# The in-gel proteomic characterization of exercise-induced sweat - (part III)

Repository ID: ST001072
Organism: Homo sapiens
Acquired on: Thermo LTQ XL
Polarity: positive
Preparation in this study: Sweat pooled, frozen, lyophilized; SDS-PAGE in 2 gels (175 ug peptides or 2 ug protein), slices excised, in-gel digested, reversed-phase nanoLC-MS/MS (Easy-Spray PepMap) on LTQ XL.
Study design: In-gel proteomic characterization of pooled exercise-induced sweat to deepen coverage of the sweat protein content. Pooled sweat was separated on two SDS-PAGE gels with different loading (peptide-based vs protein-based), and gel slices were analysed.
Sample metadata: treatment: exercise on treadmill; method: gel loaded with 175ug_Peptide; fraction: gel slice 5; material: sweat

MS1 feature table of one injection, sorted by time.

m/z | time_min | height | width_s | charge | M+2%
569.825 | 8.64 | 3.6e3 | 136 | - | -
566.890 | 8.64 | 3.0e3 | 150 | - | -
619.822 | 8.64 | 2.1e3 | 240 | - | -
491.848 | 8.64 | 1.2e3 | 111 | - | -
654.805 | 8.64 | 1.0e3 | 142 | - | -
724.824 | 8.64 | 1.0e3 | 103 | - | -
838.840 | 8.64 | 8.6e2 | 142 | - | -
838.801 | 8.64 | 7.0e2 | 136 | - | -
460.871 | 8.64 | 6.9e2 | 142 | - | -
1098.757 | 8.64 | 6.9e2 | 123 | - | -
393.890 | 8.64 | 6.8e2 | 205 | - | -
847.748 | 8.64 | 6.2e2 | 103 | - | -
1033.711 | 8.64 | 6.0e2 | 131 | - | -
462.895 | 8.64 | 5.4e2 | 81 | - | -
485.829 | 8.64 | 5.4e2 | 106 | - | -
984.769 | 8.64 | 5.2e2 | 51 | - | -
682.817 | 8.64 | 4.9e2 | 63 | - | -
1020.678 | 8.64 | 3.5e2 | 75 | - | -
553.855 | 8.80 | 9.8e3 | 171 | - | -
587.831 | 8.80 | 2.0e3 | 142 | - | -
547.844 | 8.80 | 1.9e3 | 142 | - | -
548.900 | 8.80 | 1.1e3 | 158 | - | -
366.885 | 8.80 | 8.8e2 | 169 | - | -
1027.694 | 8.80 | 8.0e2 | 148 | - | -
390.872 | 8.80 | 7.4e2 | 115 | - | -
421.005 | 8.80 | 7.0e2 | 118 | - | -
679.793 | 8.80 | 6.8e2 | 101 | - | -
480.843 | 8.80 | 6.7e2 | 99 | - | -
555.860 | 8.80 | 6.6e2 | 93 | - | -
546.860 | 8.80 | 6.5e2 | 137 | - | -
711.824 | 8.80 | 6.5e2 | 112 | - | -
475.379 | 8.80 | 5.6e2 | 170 | - | -
471.920 | 8.80 | 5.6e2 | 81 | - | -
760.763 | 8.80 | 5.4e2 | 112 | - | -
643.796 | 8.80 | 5.1e2 | 130 | - | -
841.775 | 8.80 | 5.1e2 | 41 | - | -
500.874 | 8.80 | 5.0e2 | 93 | - | -
757.781 | 8.80 | 4.8e2 | 78 | - | -
616.819 | 8.80 | 4.5e2 | 70 | - | -
484.844 | 8.80 | 4.2e2 | 92 | - | -
454.868 | 8.80 | 3.8e2 | 79 | - | -
434.907 | 8.96 | 5.0e3 | 163 | - | -
457.873 | 8.96 | 4.4e3 | 169 | - | -
723.806 | 8.96 | 3.9e3 | 151 | - | -
823.766 | 8.96 | 1.9e3 | 131 | - | -
843.768 | 8.96 | 1.8e3 | 142 | 1 | -
801.784 | 8.96 | 1.8e3 | 150 | - | -
978.754 | 8.96 | 1.8e3 | 89 | - | -
750.765 | 8.96 | 1.7e3 | 151 | - | -
687.790 | 8.96 | 1.5e3 | 130 | - | -
517.790 | 8.96 | 1.4e3 | 112 | - | -
378.917 | 8.96 | 1.2e3 | 144 | - | -
529.833 | 8.96 | 1.1e3 | 150 | - | -
637.779 | 8.96 | 9.3e2 | 221 | - | -
623.790 | 8.96 | 8.2e2 | 175 | - | -
465.842 | 8.96 | 8.0e2 | 195 | - | -
766.808 | 8.96 | 7.6e2 | 139 | - | -
426.952 | 8.96 | 7.1e2 | 126 | - | -
663.798 | 8.96 | 7.1e2 | 80 | - | -
536.852 | 8.96 | 6.8e2 | 182 | - | -
414.271 | 8.96 | 6.7e2 | 78 | - | -
732.754 | 8.96 | 6.4e2 | 150 | - | -
779.723 | 8.96 | 6.3e2 | 133 | - | -
696.805 | 8.96 | 6.3e2 | 150 | - | -
403.964 | 8.96 | 6.2e2 | 117 | - | -
846.794 | 8.96 | 6.1e2 | 93 | 1 | -
593.804 | 8.96 | 5.8e2 | 85 | - | -
479.854 | 8.96 | 5.6e2 | 131 | - | -
691.767 | 8.96 | 5.0e2 | 70 | - | -
562.877 | 8.96 | 5.0e2 | 79 | - | -
375.891 | 8.96 | 5.0e2 | 107 | - | -
416.902 | 9.09 | 4.0e3 | 135 | - | -
832.823 | 9.09 | 3.2e3 | 135 | - | -
602.795 | 9.09 | 2.0e3 | 135 | - | -
702.865 | 9.09 | 1.7e3 | 141 | - | -
742.748 | 9.09 | 1.7e3 | 120 | - | -
671.825 | 9.09 | 1.3e3 | 142 | - | -
785.764 | 9.09 | 9.8e2 | 176 | - | -
446.883 | 9.09 | 9.7e2 | 73 | - | -
579.773 | 9.09 | 9.4e2 | 159 | - | -
607.781 | 9.09 | 8.6e2 | 134 | - | -
441.873 | 9.09 | 8.0e2 | 153 | - | -
642.810 | 9.09 | 7.7e2 | 101 | - | -
620.807 | 9.09 | 7.4e2 | 230 | - | -
504.850 | 9.09 | 6.7e2 | 100 | - | -
389.860 | 9.09 | 6.5e2 | 123 | - | -
473.843 | 9.09 | 6.5e2 | 93 | - | -
1017.742 | 9.09 | 6.4e2 | 111 | - | -
1104.775 | 9.09 | 6.0e2 | 131 | - | -
514.844 | 9.09 | 5.9e2 | 185 | - | -
959.742 | 9.09 | 5.9e2 | 151 | - | -
578.807 | 9.09 | 5.6e2 | 126 | - | -
1108.712 | 9.09 | 5.5e2 | 70 | - | -
974.816 | 9.09 | 5.5e2 | 88 | - | -
734.783 | 9.09 | 5.3e2 | 96 | - | -
465.924 | 9.09 | 4.4e2 | 60 | - | -
873.713 | 9.09 | 4.2e2 | 60 | - | -
487.824 | 9.25 | 3.0e3 | 158 | - | -
368.876 | 9.25 | 1.4e3 | 154 | - | -
530.837 | 9.25 | 1.3e3 | 142 | - | -
